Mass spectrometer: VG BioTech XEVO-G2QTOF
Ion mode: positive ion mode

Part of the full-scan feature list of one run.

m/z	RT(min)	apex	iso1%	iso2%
114.971	13.05	2.2e2	-	-
127.970	13.05	1.9e2	-	-
99.511	13.05	1.7e2	-	-
155.995	13.05	1.4e2	-	-
109.521	13.05	1.4e2	-	-
139.992	13.06	1.8e2	-	-
138.980	13.06	1.7e2	-	-
159.961	13.08	2.0e2	-	-
145.954	13.08	1.4e2	-	-
111.973	13.08	1.3e2	-	-
147.968	13.09	3.3e2	-	-
193.932	13.09	2.2e2	-	-
156.961	13.09	1.7e2	-	-
157.952	13.09	1.4e2	-	-
111.969	13.09	1.4e2	-	-
159.970	13.10	3.1e2	-	-
102.015	13.10	1.5e2	-	-
181.975	13.13	2.4e2	-	-
112.955	13.13	1.4e2	-	-
97.971	13.14	1.8e2	-	-
242.426	13.14	1.3e2	-	-
182.961	13.15	4.4e2	-	-
258.888	13.15	2.2e2	-	-
199.988	13.16	3.4e2	-	-
259.893	13.16	1.4e2	-	-
241.880	13.19	2.1e2	-	-
180.988	13.19	1.9e2	-	-
125.960	13.19	1.3e2	-	-
275.884	13.20	1.6e2	-	-
114.973	13.21	1.7e2	-	-
236.941	13.21	1.3e2	-	-
96.960	13.22	4.2e2	-	-
172.974	13.22	2.5e2	-	-
183.983	13.22	2.0e2	-	-
169.968	13.23	4.4e2	-	-
241.885	13.23	2.2e2	-	-
208.944	13.23	1.8e2	-	-
199.995	13.23	1.5e2	-	-
141.980	13.25	1.7e2	-	-
128.974	13.25	1.7e2	-	-
183.988	13.26	2.1e2	-	-
275.893	13.27	1.6e2	-	-
219.934	13.27	1.3e2	-	-
158.000	13.27	3.8e2	12	-
140.994	13.28	2.6e2	-	-
219.928	13.28	2.4e2	-	-
169.962	13.29	2.5e2	-	-
163.942	13.29	1.6e2	-	-
156.965	13.32	4.5e2	-	-
128.970	13.32	1.9e2	-	-
145.951	13.32	1.8e2	-	-
193.926	13.32	1.4e2	-	-
186.981	13.33	2.9e2	-	-
291.954	13.33	1.3e2	-	-
183.985	13.34	2.5e2	-	-
117.934	13.34	2.2e2	-	-
114.969	13.34	2.2e2	-	-
163.939	13.35	1.9e2	-	-
126.973	13.35	1.6e2	-	-
236.942	13.36	1.6e2	-	-
241.885	13.37	2.0e2	-	-
129.950	13.37	1.3e2	-	-
145.928	13.38	2.6e2	-	-
147.931	13.38	1.9e2	-	-
172.979	13.38	1.6e2	-	-
131.930	13.38	1.4e2	-	-
275.888	13.39	2.1e2	-	-
180.986	13.39	1.7e2	-	-
140.996	13.40	2.0e2	-	-
97.963	13.40	1.6e2	-	-
193.927	13.40	1.5e2	-	-
111.021	13.41	3.0e2	-	-
199.985	13.41	2.3e2	-	-
96.964	13.41	2.1e2	-	-
258.885	13.45	2.8e2	-	-
183.991	13.45	1.8e2	-	-
202.955	13.46	3.8e2	-	-
185.950	13.46	1.5e2	-	-
112.956	13.46	1.4e2	-	-
202.950	13.48	2.0e2	-	-
154.971	13.48	1.3e2	-	-
154.993	13.49	1.9e2	-	-
169.964	13.49	1.7e2	-	-
171.994	13.50	3.4e2	-	-
130.003	13.50	1.3e2	-	-
275.892	13.51	1.9e2	-	-
169.981	13.51	2.4e2	-	-
117.934	13.52	3.6e2	-	-
89.508	13.54	1.9e2	-	-
158.000	13.54	3.1e2	-	-
156.967	13.55	2.5e2	-	-
187.960	13.55	2.0e2	-	-
136.951	13.55	2.0e2	-	-
171.990	13.55	1.9e2	-	-
186.980	13.55	1.7e2	-	-
149.929	13.56	1.3e2	-	-
163.937	13.57	3.6e2	-	-
140.993	13.57	1.6e2	-	-
89.938	13.57	1.3e2	-	-
202.952	13.59	3.1e2	-	-
161.968	13.59	2.4e2	-	-
241.887	13.59	1.6e2	-	-
145.931	13.60	2.8e2	-	-
182.964	13.60	2.3e2	-	-
164.949	13.60	1.4e2	-	-
208.941	13.61	1.4e2	-	-
187.965	13.63	1.7e2	-	-
182.961	13.64	2.5e2	-	-
146.931	13.64	1.4e2	-	-
145.954	13.64	2.9e2	-	-
136.955	13.64	2.3e2	-	-
100.931	13.64	2.1e2	-	-
263.869	13.64	1.3e2	-	-
246.860	13.64	1.3e2	-	-
276.898	13.65	1.3e2	-	-
97.964	13.67	1.3e2	-	-
154.990	13.68	1.7e2	-	-
172.978	13.68	1.6e2	-	-
96.957	13.70	2.4e2	-	-
187.966	13.70	2.1e2	-	-
184.982	13.71	2.9e2	-	-
187.955	13.71	1.9e2	-	-
171.992	13.71	1.7e2	-	-
202.950	13.74	2.2e2	-	-
116.949	13.74	1.5e2	-	-
193.927	13.74	1.4e2	-	-
200.975	13.74	1.3e2	-	-
169.977	13.74	1.4e2	-	-
117.940	13.75	1.4e2	-	-
241.885	13.75	1.3e2	-	-
117.933	13.76	3.0e2	-	-
154.966	13.76	2.7e2	-	-
136.954	13.77	4.0e2	-	-
185.948	13.78	1.6e2	-	-
96.962	13.79	1.6e2	-	-
258.887	13.79	1.5e2	-	-
96.958	13.80	2.0e2	-	-
114.963	13.80	1.3e2	-	-
145.956	13.81	2.6e2	-	-
263.863	13.81	1.7e2	-	-
235.870	13.81	1.6e2	-	-
187.963	13.82	2.2e2	-	-
172.975	13.83	1.8e2	19	-
156.966	13.84	2.0e2	-	-
186.982	13.84	1.6e2	-	-
116.948	13.85	2.1e2	-	-
130.009	13.85	1.8e2	-	-
164.951	13.85	3.3e2	-	-
158.003	13.85	2.4e2	-	-
241.886	13.89	1.7e2	-	-
145.930	13.89	3.6e2	-	-
116.946	13.91	1.3e2	-	-
187.962	13.91	2.3e2	-	-
149.931	13.93	1.8e2	-	-
202.950	13.93	1.7e2	-	-
161.962	13.95	1.3e2	-	-
100.932	13.96	2.7e2	-	-
172.977	13.98	1.5e2	-	-
154.990	13.98	1.5e2	-	-
154.966	13.99	2.1e2	-	-
145.954	14.00	2.3e2	-	-
258.887	14.00	1.7e2	-	-
161.967	14.00	1.6e2	-	-
154.992	14.03	1.4e2	-	-
164.948	14.04	3.1e2	-	-
246.865	14.04	1.4e2	-	-
145.950	14.05	1.6e2	-	-
100.929	14.06	2.3e2	-	-
171.988	14.06	1.5e2	-	-
145.955	14.07	2.1e2	-	-
147.931	14.07	1.6e2	-	-
134.986	14.07	1.3e2	-	-
158.002	14.09	3.1e2	-	-
164.950	14.10	2.4e2	-	-
241.884	14.10	2.0e2	-	-
149.930	14.10	1.3e2	-	-
142.963	14.11	3.5e2	-	-
223.063	14.11	1.3e2	-	-
139.965	14.11	3.5e2	-	-
136.954	14.12	3.4e2	-	-
258.891	14.12	1.8e2	-	-
182.963	14.13	1.8e2	-	-
114.968	14.14	1.4e2	-	-
161.972	14.15	1.9e2	-	-
100.931	14.15	1.9e2	-	-
156.968	14.15	1.9e2	-	-
161.968	14.15	1.4e2	-	-
187.961	14.18	2.1e2	-	-
136.957	14.20	1.8e2	-	-
183.989	14.20	1.6e2	-	-
130.010	14.21	1.9e2	-	-
158.007	14.21	1.3e2	-	-
235.870	14.22	2.1e2	-	-
154.966	14.23	1.5e2	-	-
184.986	14.23	3.4e2	-	-
130.006	14.23	1.4e2	-	-
131.971	14.24	1.6e2	-	-
187.961	14.24	1.3e2	-	-
182.963	14.27	2.6e2	-	-
156.966	14.27	2.1e2	-	-
107.946	14.28	1.4e2	-	-
114.972	14.29	1.8e2	-	-
131.966	14.29	1.7e2	-	-
164.950	14.29	1.7e2	-	-
202.951	14.29	1.7e2	-	-
107.950	14.30	4.4e2	-	-
156.963	14.30	2.2e2	-	-
145.952	14.30	1.4e2	-	-
149.928	14.30	1.3e2	-	-
142.958	14.33	2.8e2	-	-
149.931	14.34	1.3e2	-	-
136.953	14.34	4.0e2	-	-
156.968	14.35	1.9e2	-	-
147.934	14.35	1.7e2	-	-
136.956	14.36	1.9e2	-	-
169.977	14.36	1.3e2	-	-
154.969	14.37	1.4e2	-	-
97.971	14.37	1.9e2	-	-
186.980	14.37	1.5e2	-	-
275.885	14.37	1.3e2	-	-
146.937	14.38	3.4e2	-	-
202.953	14.38	1.6e2	-	-
96.960	14.38	2.5e2	-	-
161.968	14.39	1.9e2	-	-
145.934	14.40	2.5e2	-	-
156.964	14.40	1.9e2	-	-
113.965	14.41	4.2e2	-	-
146.933	14.43	2.0e2	-	-
158.006	14.44	1.8e2	-	-
111.019	14.44	1.3e2	-	-
149.932	14.44	1.6e2	-	-
171.996	14.44	1.5e2	-	-
159.963	14.45	4.5e2	-	-
107.953	14.45	2.2e2	-	-
97.968	14.47	3.5e2	-	-
142.960	14.48	3.2e2	-	-
139.966	14.48	2.2e2	-	-
161.971	14.48	1.4e2	-	-
241.884	14.48	2.3e2	-	-
154.969	14.49	1.3e2	-	-
136.948	14.50	1.4e2	-	-
128.969	14.50	1.3e2	-	-
139.960	14.51	2.2e2	-	-
262.858	14.51	1.3e2	-	-
258.883	14.51	2.1e2	-	-
156.961	14.52	1.9e2	-	-
182.962	14.52	1.8e2	-	-
100.932	14.52	1.3e2	-	-
97.969	14.53	2.7e2	-	-
112.956	14.53	1.3e2	-	-
146.937	14.54	3.1e2	-	-
128.969	14.54	1.3e2	-	-
184.986	14.54	2.6e2	-	-
184.961	14.54	1.8e2	-	-
169.977	14.55	2.0e2	-	-
117.935	14.55	4.5e2	-	-
117.940	14.56	1.6e2	-	-
89.938	14.56	1.5e2	-	-
89.942	14.57	1.5e2	-	-
187.960	14.57	1.3e2	-	-
136.949	14.58	2.2e2	-	-
258.889	14.58	1.5e2	-	-
159.962	14.59	3.7e2	-	-
275.890	14.60	1.7e2	-	-
142.963	14.63	2.5e2	-	-
182.963	14.63	2.4e2	-	-
202.954	14.64	2.5e2	-	-
114.972	14.64	1.4e2	-	-
158.003	14.64	3.0e2	-	-
161.971	14.65	1.3e2	-	-
146.939	14.66	2.6e2	-	-
147.933	14.66	1.9e2	14	86
154.967	14.66	1.6e2	-	-
164.946	14.66	1.4e2	-	-
187.965	14.66	1.3e2	-	-
187.960	14.66	1.6e2	-	-
147.928	14.66	1.5e2	-	-
156.964	14.67	2.4e2	-	-
164.941	14.68	1.3e2	-	-
186.988	14.69	1.5e2	-	-
159.966	14.70	4.5e2	-	-
107.948	14.70	2.5e2	-	-
96.961	14.72	2.7e2	-	-
147.931	14.72	2.3e2	-	-
171.992	14.72	1.9e2	-	-
146.938	14.72	1.8e2	-	-
281.045	14.72	1.4e2	-	-
161.972	14.73	1.7e2	-	-
158.004	14.74	3.0e2	-	-
140.994	14.75	1.5e2	-	-
223.062	14.77	1.5e2	-	-
136.955	14.78	1.5e2	-	-
186.981	14.78	1.5e2	-	-
258.884	14.78	1.4e2	-	-
159.971	14.79	3.2e2	-	-
156.969	14.79	1.8e2	-	-
145.956	14.79	1.4e2	-	-
182.961	14.80	1.6e2	-	-
184.992	14.80	1.5e2	-	-
154.966	14.80	1.4e2	-	-
153.126	14.80	1.6e2	-	-
117.939	14.80	1.5e2	-	-
97.969	14.81	2.5e2	-	-
187.967	14.81	1.4e2	-	-
139.989	14.81	1.3e2	-	-
146.941	14.82	1.9e2	-	-
146.959	14.82	1.4e2	-	-
139.961	14.83	4.1e2	-	-
159.963	14.83	3.5e2	-	-
182.987	14.83	3.4e2	-	-
142.960	14.84	2.4e2	-	-
161.975	14.84	1.7e2	-	-
102.013	14.84	1.4e2	-	-
164.947	14.85	1.3e2	-	-
97.967	14.85	2.5e2	-	-
130.010	14.85	1.9e2	-	-
161.965	14.85	1.4e2	-	-
159.968	14.86	4.4e2	-	-
128.956	14.86	2.3e2	-	-
128.974	14.86	1.6e2	-	-
158.006	14.86	2.8e2	-	-
142.955	14.86	1.5e2	-	-
145.935	14.87	1.3e2	-	-
182.958	14.87	1.3e2	-	-
89.939	14.88	1.3e2	-	-
107.953	14.90	3.0e2	-	-
156.964	14.92	2.2e2	-	-
208.940	14.93	1.4e2	-	-
153.126	14.93	1.4e2	-	-
145.954	14.94	2.1e2	-	-
136.953	14.94	1.4e2	-	-
158.002	14.94	2.7e2	-	-
241.884	14.94	1.3e2	-	-
159.965	14.95	3.5e2	-	-
146.940	14.96	1.5e2	-	-
303.880	14.97	1.5e2	-	-
114.971	14.97	1.3e2	-	-
